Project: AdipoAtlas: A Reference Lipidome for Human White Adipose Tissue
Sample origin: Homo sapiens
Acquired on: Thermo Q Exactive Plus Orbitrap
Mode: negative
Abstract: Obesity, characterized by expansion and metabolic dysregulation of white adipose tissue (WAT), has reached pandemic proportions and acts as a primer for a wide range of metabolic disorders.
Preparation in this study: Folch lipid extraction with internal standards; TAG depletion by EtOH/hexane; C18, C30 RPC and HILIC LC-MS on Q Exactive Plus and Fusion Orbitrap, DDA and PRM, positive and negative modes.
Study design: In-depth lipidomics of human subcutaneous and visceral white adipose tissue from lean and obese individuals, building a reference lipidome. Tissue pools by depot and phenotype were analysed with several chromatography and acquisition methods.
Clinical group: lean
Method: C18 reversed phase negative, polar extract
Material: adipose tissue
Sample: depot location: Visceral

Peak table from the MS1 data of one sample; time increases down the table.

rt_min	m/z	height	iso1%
0.51	294.869	1.8e5	-
0.51	239.903	1.7e5	-
0.51	290.873	1.7e5	-
0.51	333.866	1.7e5	-
0.51	412.784	1.6e5	-
0.51	179.936	1.5e5	-
0.51	232.932	1.5e5	-
0.51	161.926	1.5e5	-
0.51	263.866	1.4e5	-
0.51	316.870	1.3e5	-
0.51	550.728	1.3e5	-
0.51	263.858	1.2e5	-
0.51	162.878	1.2e5	-
0.51	342.852	1.2e5	-
0.51	303.861	1.2e5	-
0.51	104.929	1.2e5	-
0.51	776.649	1.1e5	-
0.51	205.936	1.1e5	-
0.51	348.859	1.1e5	-
0.51	150.934	1.1e5	-
0.51	479.711	9.6e4	-
0.51	311.862	9.0e4	-
0.51	551.726	9.0e4	-
0.51	191.924	8.5e4	-
0.51	656.643	8.5e4	-
0.51	101.941	8.3e4	-
0.51	105.936	7.8e4	-
0.51	599.716	7.8e4	-
0.51	632.714	7.6e4	-
0.51	291.872	7.6e4	-
0.51	254.866	7.0e4	-
0.51	802.573	6.7e4	-
0.51	152.895	6.5e4	-
0.51	118.943	6.5e4	-
0.51	229.937	6.3e4	-
0.51	456.794	6.2e4	-
0.51	704.645	5.9e4	-
0.51	844.583	5.5e4	-
0.51	174.878	5.4e4	-
0.51	201.932	4.6e4	-
0.52	552.723	1.1e6	42
0.52	180.900	9.4e5	4
0.52	325.854	7.4e5	-
0.52	328.827	6.8e5	-
0.52	481.791	6.5e5	-
0.52	136.910	5.9e5	-
0.52	672.654	5.4e5	18
0.52	350.910	5.0e5	-
0.52	100.905	4.8e5	-
0.52	305.860	4.1e5	-
0.52	100.904	4.1e5	-
0.52	434.757	4.0e5	-
0.52	498.784	3.2e5	-
0.52	121.029	2.9e5	11
0.52	185.011	2.8e5	-
0.52	436.755	2.5e5	-
0.52	162.844	2.4e5	-
0.52	422.788	2.4e5	-
0.52	228.070	2.3e5	-
0.52	772.578	2.2e5	-
0.52	339.857	2.1e5	-
0.52	918.509	2.1e5	35
0.52	124.004	2.0e5	-
0.52	444.785	2.0e5	-
0.52	804.568	1.9e5	-
0.52	142.896	1.9e5	-
0.52	186.003	1.9e5	-
0.52	332.868	1.9e5	-
0.52	586.708	1.8e5	-
0.52	360.756	1.8e5	-
0.52	670.659	1.7e5	44
0.52	626.648	1.7e5	-
0.52	352.852	1.7e5	-
0.52	138.907	1.6e5	-
0.52	351.853	1.6e5	-
0.52	1064.439	1.6e5	-
0.52	658.638	1.6e5	-
0.52	370.785	1.5e5	-
0.52	362.754	1.5e5	-
0.52	112.999	1.5e5	-
0.52	558.714	1.5e5	-
0.52	163.941	1.4e5	-
0.52	362.875	1.4e5	-
0.52	349.867	1.2e5	-
0.52	278.853	1.2e5	-
0.52	442.794	1.2e5	-
0.52	316.858	1.2e5	-
0.52	279.861	1.1e5	-
0.52	499.778	1.1e5	-
0.52	323.858	1.0e5	-
0.52	279.848	9.9e4	-
0.52	916.513	9.0e4	-
0.52	118.041	8.9e4	-
0.52	296.864	8.1e4	-
0.52	162.933	8.0e4	-
0.52	571.708	7.5e4	-
0.52	730.568	7.5e4	-
0.52	298.855	7.3e4	-
0.52	288.827	7.2e4	-
0.52	278.873	7.2e4	-
0.52	344.852	7.1e4	-
0.52	178.904	7.1e4	-
0.52	305.864	7.0e4	-
0.52	512.708	6.4e4	-
0.52	324.858	6.2e4	-
0.52	318.855	6.2e4	-
0.52	210.876	5.9e4	-
0.52	446.784	5.8e4	-
0.52	478.798	5.8e4	-
0.52	438.752	5.8e4	-
0.52	141.001	5.7e4	-
0.52	479.796	5.4e4	-
0.52	425.778	5.3e4	-
0.52	205.923	5.3e4	-
0.52	413.778	5.1e4	-
0.52	386.760	5.0e4	-
0.52	584.713	5.0e4	-
0.52	166.839	4.8e4	-
0.52	770.583	4.7e4	-
0.52	173.118	4.2e4	-
0.52	185.118	3.8e4	-
0.53	324.834	2.3e5	-
0.53	179.981	2.0e5	-
0.53	398.759	1.4e5	-
0.53	152.978	1.1e5	-
0.53	127.040	1.0e5	-
0.53	474.757	7.6e4	-
0.53	124.955	7.5e4	-
0.53	111.009	7.2e4	-
0.53	134.914	6.1e4	-
0.53	840.565	5.7e4	-
0.53	127.015	5.3e4	-
0.53	159.103	5.3e4	-
0.53	766.640	4.8e4	-
0.53	346.850	4.5e4	-
0.53	238.018	4.3e4	-
0.53	163.004	4.0e4	-
0.53	153.055	3.9e4	-
0.53	622.706	3.4e5	-
0.53	472.760	2.1e5	-
0.53	198.803	1.3e5	-
0.53	620.711	9.4e4	51
0.53	112.004	8.5e4	-
0.53	109.029	6.9e4	-
0.53	198.023	5.6e4	-
0.53	450.838	5.1e4	-
0.53	364.853	4.4e4	-
0.53	546.687	4.3e4	-
0.53	400.756	3.7e4	-
0.54	226.054	1.4e5	-
0.54	612.747	1.2e5	-
0.54	768.636	1.2e5	-
0.54	325.833	1.0e5	-
0.54	327.830	8.6e4	-
0.54	122.025	6.0e4	-
0.55	101.024	1.9e5	-
0.55	254.826	4.9e4	-
0.55	580.695	4.7e4	-
0.55	134.025	4.4e4	-
0.55	684.676	4.3e4	-
0.55	295.832	3.6e4	-
0.55	770.637	3.4e4	-
0.55	155.897	3.4e4	-
0.56	134.866	6.8e5	-
0.56	404.846	2.9e5	-
0.56	134.988	1.7e5	-
0.56	538.746	1.4e5	-
0.56	544.690	1.2e5	-
0.56	623.708	8.1e4	-
0.56	180.982	7.9e4	-
0.56	315.825	6.6e4	-
0.56	221.025	6.2e4	-
0.56	141.019	5.4e4	-
0.56	139.040	4.7e4	-
0.56	176.962	4.6e4	-
0.56	424.833	3.6e4	-
0.56	154.014	3.6e4	-
0.56	688.697	3.2e4	-
0.57	476.776	6.5e5	11
0.57	298.835	4.7e5	-
0.57	466.816	3.5e5	8
0.57	123.009	2.0e5	8
0.57	297.827	2.0e5	-
0.57	252.829	1.6e5	-
0.57	300.832	1.5e5	-
0.57	492.771	1.5e5	-
0.57	618.764	1.4e5	21
0.57	474.780	1.4e5	34
0.57	690.693	9.4e4	29
0.57	127.004	8.8e4	-
0.57	624.706	8.7e4	-
0.57	299.824	7.1e4	-
0.57	125.024	5.6e4	-
0.57	139.004	5.2e4	-
0.57	327.834	5.1e4	-
0.57	224.039	4.6e4	-
0.57	114.019	4.4e4	-
0.57	752.664	4.3e4	-
0.57	836.624	4.1e4	-
0.57	616.768	3.8e4	-
